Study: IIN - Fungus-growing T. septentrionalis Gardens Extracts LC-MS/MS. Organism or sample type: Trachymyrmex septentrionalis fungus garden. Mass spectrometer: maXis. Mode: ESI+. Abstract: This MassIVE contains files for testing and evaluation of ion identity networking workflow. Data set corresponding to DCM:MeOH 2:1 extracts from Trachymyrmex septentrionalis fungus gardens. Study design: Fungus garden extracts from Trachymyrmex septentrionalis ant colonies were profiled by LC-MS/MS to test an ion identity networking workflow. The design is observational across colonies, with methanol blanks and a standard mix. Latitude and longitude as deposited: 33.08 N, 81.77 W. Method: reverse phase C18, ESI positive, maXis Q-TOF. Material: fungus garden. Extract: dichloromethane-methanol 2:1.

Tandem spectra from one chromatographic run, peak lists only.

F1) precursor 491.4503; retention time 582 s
mz: [491.4529, 489.4441, 489.3746, 488.4188, 473.4396, 420.4113, 367.3624, 366.3654, 366.3223, 351.8759, 327.1237, 318.7959, 286.3050, 285.2758, 284.3058, 284.2860, 272.0747, 265.1508, 231.1444, 165.1578, 163.0407, 98.9858]
h: [107, 173, 118, 123, 217, 127, 489, 999, 171, 162, 157, 144, 251, 203, 824, 914, 171, 127, 116, 173, 120, 179]

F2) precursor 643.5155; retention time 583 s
mz: [498.3766, 498.3441, 497.4086, 497.3557, 365.3828, 364.3482, 362.3404, 353.2804, 352.2761, 338.2475, 338.2277, 337.2318, 249.1440, 249.1241, 247.1000, 194.1150, 194.1040, 193.1160, 191.1320, 178.0832, 177.0873, 175.1445]
h: [129, 81, 156, 184, 97, 365, 68, 96, 68, 153, 137, 648, 65, 97, 89, 82, 70, 809, 84, 168, 999, 71]

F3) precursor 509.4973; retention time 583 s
mz: [507.5410, 507.4530, 465.3231, 424.4762, 404.7931, 381.7997, 378.8033, 318.8104, 310.3048, 299.2920, 283.2827, 282.3046, 282.2729, 272.2728, 271.2594, 261.2057, 254.2435, 253.2595, 200.9838, 155.0025, 133.0978, 107.0862]
h: [157, 116, 117, 108, 166, 105, 128, 154, 157, 128, 123, 110, 999, 146, 112, 159, 598, 110, 103, 123, 197, 224]

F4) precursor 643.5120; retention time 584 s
mz: [641.3242, 558.5017, 497.4133, 497.3506, 409.2999, 366.1954, 364.3956, 364.3531, 353.2606, 338.2373, 337.2281, 265.1647, 216.1411, 194.1225, 193.1195, 193.0782, 191.1079, 180.0941, 178.0817, 177.0848, 174.1362, 149.0877]
h: [84, 75, 137, 186, 75, 71, 101, 390, 89, 161, 552, 77, 87, 147, 418, 74, 72, 89, 108, 999, 88, 75]

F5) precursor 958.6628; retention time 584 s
mz: [956.6245, 955.7274, 899.6912, 846.5840, 827.5416, 800.7236, 732.2554, 682.2349, 617.4907, 609.4382, 496.2765, 412.1653, 406.1870, 400.2550, 346.1620, 331.1901, 297.2329, 232.1336, 203.1506, 201.1434, 153.1434, 143.0619]
h: [995, 482, 999, 408, 408, 361, 361, 447, 400, 369, 408, 369, 982, 378, 565, 552, 400, 356, 369, 569, 378, 478]

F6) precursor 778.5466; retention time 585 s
mz: [741.5063, 721.5239, 720.5053, 720.4305, 720.3942, 719.5543, 719.4977, 719.4268, 594.3668, 593.3806, 593.3214, 580.3806, 580.3288, 579.3908, 579.3426, 579.3060, 467.1940, 453.2453, 453.2177, 453.1727, 377.1679, 184.0835]
h: [87, 111, 382, 221, 88, 668, 999, 228, 143, 362, 252, 91, 99, 310, 152, 113, 107, 163, 281, 86, 90, 109]

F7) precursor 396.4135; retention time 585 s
mz: [396.4120, 394.3920, 327.3534, 326.3770, 326.3369, 312.2847, 288.0430, 256.2789, 240.2317, 197.1381, 191.9702, 188.0442, 187.1286, 168.0253, 158.1928, 158.1442, 150.1472, 149.1498, 147.1277, 142.9990, 137.0460, 105.0548]
h: [999, 125, 148, 120, 558, 92, 104, 89, 96, 90, 93, 130, 96, 98, 137, 100, 160, 88, 109, 89, 93, 115]

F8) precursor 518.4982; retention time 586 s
mz: [455.9652, 450.4414, 449.4423, 448.4419, 349.2291, 313.3217, 313.2223, 312.3153, 250.1444, 235.2269, 219.1200, 203.0113, 194.1825, 182.1874, 181.8178, 169.0018, 168.0064, 137.0902, 100.1149, 97.0890, 95.0890, 95.0748]
h: [122, 165, 282, 999, 115, 565, 117, 865, 108, 113, 158, 118, 137, 476, 118, 118, 220, 115, 134, 108, 153, 111]

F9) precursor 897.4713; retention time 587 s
mz: [895.6248, 677.3517, 676.3940, 676.3429, 676.3030, 675.3424, 621.3074, 620.2922, 619.2881, 564.2420, 563.2267, 472.2396, 415.1799, 415.1503, 261.2485, 219.1718, 205.1464, 163.1098, 149.0671, 149.0423, 117.9578, 107.0472]
h: [77, 78, 106, 283, 95, 449, 103, 325, 597, 441, 999, 73, 198, 99, 100, 89, 73, 265, 88, 101, 80, 113]

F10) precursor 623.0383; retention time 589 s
mz: [623.0330, 558.0020, 540.0057, 479.0023, 478.0169, 477.9797, 476.0028, 458.0049, 456.0010, 455.9729, 415.9722, 413.9796, 413.9486, 393.9662, 371.9867, 364.3602, 354.9223, 353.9391, 331.9416, 289.9560, 285.9302, 248.9792]
h: [899, 391, 999, 114, 147, 202, 209, 91, 196, 202, 168, 116, 84, 374, 89, 104, 89, 128, 113, 140, 86, 103]

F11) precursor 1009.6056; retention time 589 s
mz: [785.3506, 733.4204, 732.4036, 731.4651, 731.3954, 730.2675, 729.2928, 711.2700, 677.3198, 676.3387, 675.3423, 621.2891, 620.3281, 620.2787, 619.2746, 565.2205, 564.2205, 563.2134, 471.2316, 416.1709, 415.1668, 149.0591]
h: [67, 57, 315, 58, 313, 93, 80, 97, 66, 157, 433, 73, 57, 128, 509, 83, 313, 999, 59, 86, 113, 65]

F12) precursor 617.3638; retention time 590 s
mz: [614.3670, 557.9983, 551.2885, 518.3759, 454.3405, 356.1434, 351.1280, 336.3108, 336.1177, 335.2654, 335.0976, 284.1157, 280.2299, 261.2133, 259.1740, 220.1752, 219.1771, 196.1450, 191.0691, 154.0879, 135.1120, 131.0878]
h: [363, 358, 497, 472, 328, 383, 442, 358, 333, 323, 477, 418, 393, 502, 388, 616, 999, 373, 383, 363, 388, 353]

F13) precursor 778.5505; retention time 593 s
mz: [775.5446, 741.5097, 721.5391, 721.5109, 720.5121, 719.5201, 717.5465, 594.3802, 594.2130, 593.3813, 579.3679, 494.3921, 494.3575, 491.3560, 453.2916, 453.2039, 391.2422, 327.0880, 267.0945, 201.2046, 193.1493, 136.0879]
h: [170, 128, 166, 150, 597, 999, 139, 138, 82, 454, 375, 82, 81, 82, 81, 267, 84, 186, 138, 99, 87, 86]

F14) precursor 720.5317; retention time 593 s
mz: [720.5362, 609.5071, 609.4011, 608.4166, 593.3550, 579.3335, 549.3971, 548.3926, 497.2870, 496.3332, 496.2968, 467.2391, 453.2061, 453.1650, 437.2534, 436.2668, 327.0910, 278.1495, 278.1048, 234.1432, 143.1008, 133.0958]
h: [999, 170, 237, 530, 176, 211, 109, 179, 231, 191, 373, 154, 123, 117, 127, 328, 129, 174, 130, 136, 117, 118]

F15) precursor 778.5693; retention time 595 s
mz: [776.5678, 775.5496, 721.5227, 720.5233, 719.5280, 719.4530, 594.3940, 593.4282, 593.3669, 580.3771, 579.3675, 559.8852, 511.3531, 467.2366, 454.2117, 453.2474, 453.2210, 328.0765, 327.0756, 267.0896, 265.0963, 161.1271]
h: [93, 127, 278, 541, 999, 98, 118, 95, 793, 126, 308, 100, 91, 110, 91, 184, 121, 90, 307, 230, 97, 102]

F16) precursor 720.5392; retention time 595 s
mz: [720.5417, 717.5367, 610.4157, 608.4262, 594.3921, 593.3739, 580.3610, 579.3644, 564.4200, 497.3139, 496.2940, 467.2288, 454.2284, 453.2146, 452.3042, 390.2628, 328.0802, 327.0758, 324.1326, 278.1342, 260.1174, 133.1044]
h: [999, 57, 87, 336, 75, 92, 62, 140, 62, 61, 146, 167, 81, 130, 78, 99, 75, 106, 88, 74, 59, 63]

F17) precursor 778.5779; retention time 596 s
mz: [776.6354, 776.5810, 775.5903, 774.5857, 733.5368, 721.5362, 720.5405, 719.5287, 594.3882, 593.3899, 593.3110, 579.3734, 579.3392, 555.4214, 512.3715, 511.3604, 497.3377, 453.2213, 293.1895, 267.1017, 220.1803, 185.1230]
h: [175, 191, 173, 131, 121, 267, 375, 999, 189, 452, 101, 148, 179, 122, 194, 204, 101, 159, 168, 102, 119, 100]

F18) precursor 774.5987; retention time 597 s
mz: [772.6047, 771.6282, 771.5862, 771.5154, 770.5234, 719.5303, 719.4963, 593.3837, 517.3640, 512.3702, 511.3619, 467.2527, 442.2803, 301.0335, 293.1814, 220.1990, 219.1246, 203.1581, 194.9987, 184.0610, 143.0907, 140.1035]
h: [434, 312, 236, 190, 196, 999, 831, 542, 178, 625, 168, 184, 226, 200, 300, 198, 166, 168, 436, 314, 190, 188]

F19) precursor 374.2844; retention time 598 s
mz: [372.2812, 176.0631, 163.0474, 162.0392, 151.0138, 150.0374, 149.0288, 136.0258, 124.0341]
h: [153, 169, 191, 999, 180, 487, 967, 351, 150]

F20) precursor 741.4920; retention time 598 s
mz: [741.4913, 739.4791, 431.2477, 423.3611, 411.3618, 360.0823, 327.0677, 313.2654, 257.2330, 247.1323, 233.2145, 211.0937, 203.2175, 199.0604, 195.0076, 189.0966, 179.1484, 176.1547, 175.1100, 153.1266, 145.1035, 139.0703]
h: [999, 111, 87, 84, 89, 90, 93, 87, 89, 94, 89, 101, 108, 89, 124, 88, 152, 84, 140, 96, 160, 93]

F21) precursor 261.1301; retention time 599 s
mz: [261.1312, 259.1795, 251.9048, 220.8732, 213.8797, 204.1476, 200.8671, 190.0167, 148.0844]
h: [999, 93, 99, 73, 68, 75, 73, 98, 122]

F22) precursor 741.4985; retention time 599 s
mz: [741.4961, 739.4852, 738.6208, 664.5675, 599.5009, 567.5880, 557.2724, 546.3675, 438.3880, 337.2652, 319.2233, 311.2624, 308.3033, 233.1550, 233.1101, 217.1914, 211.1398, 185.0537, 157.0788, 147.0608, 123.1218, 111.0848]
h: [999, 261, 85, 72, 138, 87, 88, 75, 74, 74, 169, 72, 80, 73, 97, 98, 92, 92, 78, 72, 147, 94]

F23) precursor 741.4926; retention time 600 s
mz: [741.5037, 738.6113, 738.5110, 680.5436, 599.4949, 580.4799, 558.3973, 549.4679, 364.3651, 337.2638, 337.2336, 333.1829, 327.2920, 281.2403, 271.1092, 190.9787, 176.9903, 173.1363, 170.9699, 163.1476, 137.1279, 119.0678]
h: [999, 85, 76, 74, 90, 73, 71, 68, 65, 88, 65, 74, 83, 70, 68, 65, 81, 112, 78, 92, 71, 83]

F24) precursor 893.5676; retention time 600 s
mz: [893.5734, 891.7229, 891.5130, 839.6498, 837.6716, 617.2798, 616.2836, 615.2458, 614.2504, 542.2350, 541.2604, 540.2462, 539.2576, 499.4755, 378.1544, 362.1646, 361.1442, 318.1703, 265.2523, 227.1844, 173.1355, 147.1373]
h: [397, 62, 46, 44, 109, 58, 231, 284, 66, 53, 116, 831, 999, 60, 43, 47, 47, 53, 46, 44, 49, 49]

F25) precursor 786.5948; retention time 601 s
mz: [784.5711, 770.3979, 743.5257, 742.5349, 675.4780, 674.4598, 669.4473, 653.2833, 567.0845, 544.3273, 505.3956, 497.3135, 425.2193, 353.2016, 343.1396, 322.2735, 319.2072, 229.0972, 184.0771, 175.1398, 135.1148, 121.1090]
h: [281, 99, 103, 98, 148, 207, 95, 134, 111, 174, 121, 95, 108, 128, 111, 97, 137, 99, 999, 96, 158, 108]

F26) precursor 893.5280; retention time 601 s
mz: [890.7013, 837.6975, 617.2638, 616.2679, 615.2548, 614.2468, 613.4787, 612.2803, 601.5296, 584.2446, 583.2317, 570.2780, 541.2437, 540.2468, 539.2436, 538.2342, 439.1956, 421.3148, 362.1870, 360.1335, 341.0250, 123.1245]
h: [23, 25, 46, 79, 180, 53, 26, 21, 22, 26, 57, 42, 79, 414, 999, 41, 28, 25, 26, 28, 26, 23]

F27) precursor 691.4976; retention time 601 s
mz: [689.4954, 646.5462, 581.3904, 580.4181, 580.3735, 579.3691, 578.3866, 577.3776, 467.3081, 447.2257, 365.3683, 364.3639, 332.1755, 272.1236, 231.1296, 181.1646, 179.1336, 171.0683, 169.9848, 164.0907, 150.9721, 137.1411]
h: [999, 140, 168, 216, 192, 526, 317, 390, 136, 194, 121, 146, 123, 167, 152, 160, 128, 153, 175, 146, 141, 123]

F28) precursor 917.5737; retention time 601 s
mz: [917.5792, 915.7133, 915.6537, 914.7648, 886.5676, 830.5778, 783.6215, 648.1826, 640.2990, 639.2769, 601.5120, 591.1903, 552.2762, 551.2657, 494.3485, 415.2714, 317.1872, 259.1709, 229.1059, 219.1761, 217.1069, 175.1438]
h: [922, 742, 486, 126, 207, 265, 165, 127, 330, 630, 118, 167, 999, 960, 111, 119, 144, 126, 128, 119, 278, 185]

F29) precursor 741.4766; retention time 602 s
mz: [739.5095, 739.3369, 739.3022, 683.4210, 656.9082, 634.4441, 600.5182, 599.5183, 489.2333, 397.3866, 397.3669, 345.2277, 319.1843, 284.1382, 219.1222, 213.0196, 197.0866, 170.9743, 147.1221, 141.1297, 140.0873, 135.0802]
h: [999, 142, 140, 253, 155, 140, 130, 237, 156, 168, 151, 140, 181, 130, 163, 161, 216, 334, 146, 160, 183, 130]

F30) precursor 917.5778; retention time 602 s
mz: [915.7174, 915.6545, 915.5154, 915.4509, 914.6743, 913.7185, 913.6445, 885.5226, 831.4780, 830.5641, 783.6073, 640.2651, 639.2697, 639.1368, 638.2640, 590.2139, 553.2560, 552.3158, 552.2602, 551.2540, 475.3755, 95.0839]
h: [190, 256, 137, 124, 215, 150, 111, 113, 111, 284, 142, 280, 472, 116, 170, 102, 225, 144, 581, 999, 127, 104]

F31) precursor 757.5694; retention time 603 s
mz: [755.5121, 755.4822, 645.4374, 607.3730, 534.9569, 515.3685, 433.2359, 388.2364, 349.1161, 326.1599, 313.2653, 291.1852, 271.1073, 237.0604, 225.0809, 210.1520, 191.1391, 151.1204, 150.1257, 135.0784, 117.9534, 98.0984]
h: [721, 721, 739, 385, 367, 999, 466, 385, 502, 403, 349, 340, 497, 345, 381, 336, 775, 390, 372, 784, 367, 479]

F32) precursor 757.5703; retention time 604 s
mz: [757.5696, 755.5118, 753.5540, 696.6481, 677.5985, 599.5024, 507.3997, 501.3491, 391.2660, 365.1632, 365.1394, 355.3120, 309.0943, 288.2215, 287.1598, 262.0566, 203.1833, 179.0332, 178.1303, 161.1348, 159.1141, 147.1084]
h: [999, 523, 150, 133, 128, 257, 124, 128, 160, 177, 131, 160, 123, 143, 136, 135, 140, 169, 191, 193, 167, 130]

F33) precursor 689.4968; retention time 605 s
mz: [689.5022, 686.6144, 686.4867, 624.4177, 579.4038, 578.3665, 577.3732, 569.3945, 521.5016, 465.2555, 447.2358, 409.3849, 407.2968, 335.1059, 293.2269, 255.0950, 221.0480, 193.2137, 185.0026, 167.0661, 161.1313, 148.0486]
h: [999, 67, 81, 85, 152, 172, 646, 78, 69, 276, 113, 70, 86, 66, 67, 95, 71, 79, 95, 81, 87, 74]

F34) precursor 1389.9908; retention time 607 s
mz: [1386.8987, 1386.8260, 895.5028, 894.5607, 874.5846, 873.5661, 873.4847, 872.6790, 872.5765, 871.5656, 871.3922, 688.3860, 595.5035, 594.3247, 594.2859, 593.2608, 576.5062, 475.2833, 411.3927, 338.2908, 250.1644, 123.1345]
h: [18, 15, 13, 18, 74, 178, 18, 37, 659, 999, 17, 15, 13, 12, 14, 28, 14, 14, 13, 13, 15, 13]

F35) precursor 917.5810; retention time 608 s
mz: [915.8030, 915.7305, 915.6743, 914.7904, 913.7234, 830.5938, 784.5787, 783.6317, 783.5876, 640.2762, 639.5032, 639.2872, 596.4622, 594.3110, 579.2555, 553.2950, 553.2587, 552.2638, 551.2778, 533.2747, 97.1022, 95.0963]
h: [254, 724, 718, 213, 209, 228, 400, 274, 338, 278, 293, 741, 219, 184, 224, 233, 182, 658, 999, 224, 241, 261]

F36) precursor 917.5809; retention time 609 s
mz: [917.5839, 915.7188, 914.7839, 914.6976, 913.7365, 896.8035, 831.5852, 830.5947, 785.5989, 784.6281, 783.6202, 717.5757, 640.2872, 639.2999, 638.2855, 607.2728, 599.4982, 579.2487, 553.2823, 552.2863, 551.2661, 191.1448]
h: [472, 899, 193, 174, 283, 254, 378, 245, 204, 280, 415, 173, 404, 683, 261, 192, 187, 221, 227, 868, 999, 171]

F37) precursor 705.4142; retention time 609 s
mz: [705.4174, 674.5377, 663.4363, 605.3529, 584.2796, 460.9978, 449.3501, 425.3767, 416.2918, 383.7790, 326.2029, 325.1725, 321.0851, 310.1166, 253.1155, 245.1385, 199.0945, 191.1621, 190.1099, 177.0844, 149.1040, 117.9536]
h: [999, 74, 59, 61, 62, 95, 58, 59, 84, 78, 68, 64, 70, 81, 58, 71, 64, 79, 71, 69, 68, 141]

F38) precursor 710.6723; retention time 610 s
mz: [707.4118, 693.7068, 693.6531, 693.6155, 692.6467, 674.6460, 463.2514, 427.0311, 412.3829, 298.2768, 298.2490, 282.2666, 281.2754, 280.2620, 268.2677, 263.2665, 263.2327, 262.2621, 250.2523, 249.1682, 245.2216, 95.0835]
h: [260, 244, 406, 386, 865, 494, 214, 212, 280, 584, 449, 290, 330, 999, 220, 218, 350, 490, 356, 208, 214, 274]

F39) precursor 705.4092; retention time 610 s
mz: [705.4031, 702.5773, 661.4632, 652.0577, 646.5146, 645.5031, 639.4949, 565.4793, 533.3735, 434.2606, 394.3209, 337.2705, 292.2402, 289.2322, 279.1977, 238.9984, 215.1428, 183.1583, 183.1174, 174.9896, 160.9742, 148.0266]
h: [999, 94, 63, 88, 75, 130, 78, 66, 85, 72, 102, 67, 74, 68, 72, 76, 109, 73, 82, 70, 70, 83]

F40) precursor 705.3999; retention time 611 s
mz: [705.4009, 703.5256, 702.5095, 619.2910, 593.3857, 592.4139, 462.2652, 434.2972, 416.2815, 412.3594, 350.1596, 322.1558, 304.1461, 287.1457, 286.1403, 229.2049, 205.2074, 191.1251, 187.0011, 124.0372, 115.0726, 95.0830]
h: [999, 79, 30, 30, 30, 36, 74, 59, 40, 33, 75, 99, 95, 54, 72, 62, 29, 60, 34, 29, 34, 32]

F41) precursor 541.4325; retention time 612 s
mz: [541.4401, 539.4228, 538.5892, 538.2303, 523.4096, 504.5436, 453.3118, 417.1781, 402.2946, 402.1137, 401.2772, 385.2316, 267.2816, 262.1311, 261.1194, 239.0611, 223.0991, 168.9978, 167.9861, 155.0031, 123.1200, 116.9652]
h: [999, 69, 65, 62, 58, 74, 77, 60, 199, 85, 757, 55, 85, 97, 269, 95, 72, 72, 183, 116, 96, 79]

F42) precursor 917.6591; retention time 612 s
mz: [917.6700, 915.6760, 914.7729, 914.7241, 913.7442, 830.5663, 784.6163, 783.5938, 756.6544, 639.3235, 639.2613, 637.4883, 606.2322, 605.2263, 589.2390, 553.2870, 552.2577, 551.2698, 418.2410, 307.2530, 153.0903, 106.0715]
h: [999, 250, 96, 61, 56, 80, 72, 70, 54, 62, 253, 64, 55, 58, 58, 73, 270, 417, 60, 71, 66, 54]

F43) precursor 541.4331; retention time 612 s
mz: [541.4367, 539.3339, 524.5272, 522.5482, 402.2963, 401.2795, 387.1608, 284.2910, 280.1527, 267.2872, 266.2859, 261.1254, 259.1087, 258.2356, 256.2739, 201.0545, 196.0914, 173.1558, 120.9655, 116.9606, 115.9612, 109.0649]
h: [744, 176, 96, 127, 190, 999, 91, 140, 100, 122, 156, 241, 96, 117, 164, 94, 175, 100, 221, 108, 167, 168]

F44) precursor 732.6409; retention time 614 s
mz: [732.6370, 729.6671, 685.4099, 684.4119, 634.0300, 557.2838, 475.2776, 419.7313, 384.3440, 384.3231, 360.2000, 359.1708, 353.0966, 327.0935, 285.1930, 217.1099, 167.9503, 167.1028, 166.1009, 163.1548, 123.0767, 121.1037]
h: [999, 57, 70, 197, 56, 58, 60, 66, 58, 58, 55, 58, 69, 56, 71, 139, 60, 55, 67, 56, 71, 68]

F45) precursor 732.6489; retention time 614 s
mz: [732.6478, 729.5829, 689.4273, 684.4637, 684.4266, 649.5297, 606.3774, 481.2694, 453.2241, 411.2383, 362.3266, 335.2935, 334.1669, 333.1991, 308.2891, 267.2091, 217.1620, 199.0022, 167.9917, 159.1073, 142.1295, 109.0982]
h: [999, 117, 75, 129, 106, 75, 120, 75, 95, 83, 78, 94, 68, 156, 199, 75, 70, 76, 149, 71, 72, 85]

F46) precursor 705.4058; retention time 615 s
mz: [705.3959, 703.4876, 634.5478, 621.2802, 547.4315, 462.2712, 435.2918, 434.2761, 351.1481, 350.1639, 323.1627, 322.1657, 305.1803, 304.1536, 287.1417, 286.1415, 276.1595, 258.1421, 245.1144, 217.1112, 190.1384, 168.0025]
h: [999, 39, 28, 29, 28, 100, 66, 52, 84, 124, 39, 134, 40, 43, 55, 141, 31, 32, 58, 39, 28, 28]

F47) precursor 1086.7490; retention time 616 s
mz: [1086.7332, 1084.7000, 1083.7382, 1027.7312, 1026.6951, 767.8969, 744.3130, 699.2168, 606.4191, 532.4569, 519.4516, 487.1870, 479.2219, 441.1833, 422.2439, 393.2218, 385.3373, 363.1443, 305.2415, 285.2554, 176.0912, 145.1031]
h: [999, 153, 79, 87, 116, 72, 75, 87, 81, 74, 81, 96, 72, 71, 86, 75, 76, 96, 84, 89, 84, 80]

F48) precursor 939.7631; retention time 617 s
mz: [939.7496, 937.8173, 937.7408, 936.7481, 936.7055, 935.7095, 851.6860, 847.6488, 812.6133, 811.6459, 810.6341, 809.6145, 661.2522, 657.5071, 627.2355, 521.3787, 502.2448, 471.5440, 337.2331, 217.1174, 195.0071, 193.1235]
h: [663, 217, 421, 193, 321, 255, 239, 179, 193, 416, 999, 659, 290, 275, 173, 188, 186, 201, 198, 217, 175, 173]

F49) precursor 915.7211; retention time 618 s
mz: [913.7357, 913.6929, 912.7982, 912.6852, 911.7014, 852.6078, 830.5786, 785.6501, 784.5997, 783.6113, 654.4653, 640.2656, 639.2701, 637.5032, 635.4656, 608.2316, 599.4968, 595.4715, 552.2514, 551.2512, 317.1989, 307.2601]
h: [312, 269, 194, 287, 212, 237, 203, 266, 336, 872, 228, 198, 381, 266, 643, 230, 210, 248, 282, 999, 282, 219]

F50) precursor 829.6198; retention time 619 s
mz: [829.6236, 668.6400, 652.6146, 651.5999, 650.6077, 632.5764, 619.3907, 551.0152, 423.4361, 409.3440, 379.1819, 368.2066, 319.9537, 285.1056, 280.2675, 262.2590, 231.1394, 224.1066, 178.1682, 178.1046, 151.1508, 137.1351]
h: [999, 84, 40, 50, 163, 42, 41, 40, 40, 41, 47, 44, 41, 53, 103, 85, 40, 51, 50, 53, 51, 49]

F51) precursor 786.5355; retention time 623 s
mz: [685.4054, 664.4197, 663.4753, 608.3795, 608.3372, 607.3877, 552.3209, 551.3212, 496.3434, 496.2771, 495.2683, 447.3268, 439.1933, 380.2095, 271.2843, 187.1028, 184.0736, 184.0451, 126.0785, 125.0809, 124.0861, 123.0911]
h: [52, 49, 44, 59, 32, 129, 52, 142, 40, 59, 189, 35, 38, 29, 31, 35, 90, 38, 62, 247, 999, 89]

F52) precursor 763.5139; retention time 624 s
mz: [761.6508, 761.5799, 760.6144, 704.6470, 703.6163, 608.3888, 604.4682, 498.3966, 496.2571, 495.2767, 441.2086, 309.2765, 265.0701, 251.0115, 221.1837, 184.0786, 177.1283, 102.0723, 102.0615, 101.0715, 98.0738, 97.0892]
h: [171, 186, 245, 136, 119, 139, 132, 142, 334, 124, 119, 118, 113, 178, 157, 166, 118, 128, 123, 999, 170, 174]

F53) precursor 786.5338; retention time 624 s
mz: [732.6405, 717.5786, 686.4250, 664.4442, 663.4613, 659.9097, 608.3918, 607.3780, 552.3298, 551.3281, 517.3210, 495.2653, 228.0471, 185.1223, 185.0656, 184.0704, 159.1109, 125.0759, 124.0871, 123.0977, 122.0828, 109.0933]
h: [80, 75, 76, 112, 169, 82, 118, 282, 115, 202, 78, 207, 84, 70, 76, 384, 108, 400, 999, 114, 119, 74]

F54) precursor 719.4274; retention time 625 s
mz: [717.5612, 716.7821, 664.4662, 663.4426, 608.3996, 607.3846, 590.4403, 573.4471, 552.3298, 551.3254, 496.2623, 495.2635, 439.2083, 410.2611, 406.9804, 351.2844, 323.1462, 307.1044, 295.0643, 293.1871, 237.1573, 161.1308]
h: [74, 92, 162, 203, 123, 951, 64, 70, 130, 999, 248, 797, 124, 84, 84, 64, 63, 65, 68, 64, 64, 73]

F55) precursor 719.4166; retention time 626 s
mz: [719.4268, 717.5880, 717.4619, 716.5685, 664.4567, 663.4504, 662.5800, 608.4298, 608.3890, 607.3925, 575.4924, 552.3438, 551.3272, 528.3972, 496.2550, 495.2791, 462.3568, 439.1987, 335.2122, 279.2388, 168.0305, 167.1421]
h: [999, 154, 90, 88, 92, 95, 81, 69, 105, 466, 84, 101, 216, 69, 136, 288, 58, 148, 87, 63, 79, 58]

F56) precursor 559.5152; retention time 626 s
mz: [556.5026, 517.3995, 515.3649, 515.2954, 511.5254, 501.4386, 480.4243, 476.4285, 448.3448, 425.6619, 422.2175, 414.3896, 413.3298, 411.2596, 349.0406, 337.0887, 336.3262, 263.8705, 247.2405, 190.9923, 175.0319, 139.1113]
h: [890, 481, 618, 563, 445, 463, 472, 527, 999, 472, 772, 681, 481, 427, 545, 445, 663, 908, 454, 636, 509, 608]

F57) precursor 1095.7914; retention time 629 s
mz: [1093.7527, 1093.6406, 1092.7452, 1091.4729, 978.1256, 943.7788, 857.5717, 801.5033, 762.0506, 753.4915, 559.5052, 489.2426, 478.3349, 477.3187, 423.1513, 387.1576, 363.1396, 357.1370, 309.2767, 272.9727, 255.1242, 215.1131]
h: [469, 480, 999, 442, 491, 602, 436, 491, 447, 480, 552, 684, 442, 486, 436, 475, 585, 430, 458, 502, 453, 486]

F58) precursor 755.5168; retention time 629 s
mz: [755.5109, 753.6060, 753.5618, 698.4332, 697.4156, 695.6153, 654.5345, 628.2298, 543.4128, 493.2299, 487.1928, 406.2019, 395.3693, 377.3186, 357.2274, 349.2196, 338.2740, 327.1690, 271.0375, 229.1564, 120.9647, 110.0743]
h: [999, 117, 185, 120, 177, 101, 113, 113, 116, 107, 148, 142, 108, 164, 100, 127, 105, 122, 135, 160, 165, 149]

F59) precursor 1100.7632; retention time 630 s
mz: [1100.7710, 1098.7594, 1097.7943, 1096.8306, 1041.6748, 1035.7327, 981.4695, 931.7256, 928.6420, 805.6596, 648.4492, 603.4252, 429.3770, 429.2302, 405.1565, 340.0106, 335.2523, 277.0620, 231.0771, 219.1702, 186.2204, 171.1161]
h: [999, 124, 160, 111, 119, 167, 111, 121, 111, 112, 105, 138, 122, 186, 111, 107, 111, 109, 140, 140, 122, 102]

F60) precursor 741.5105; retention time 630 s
mz: [741.5129, 739.5640, 739.5069, 698.4572, 697.4190, 684.6739, 677.4998, 558.2238, 536.3126, 453.2327, 335.2347, 335.2068, 331.2197, 312.2390, 283.3219, 282.2881, 265.2700, 244.0700, 195.0005, 187.0894, 187.0066, 129.9848]
h: [999, 94, 79, 96, 121, 73, 65, 67, 74, 93, 99, 128, 106, 71, 74, 90, 72, 66, 73, 73, 74, 65]
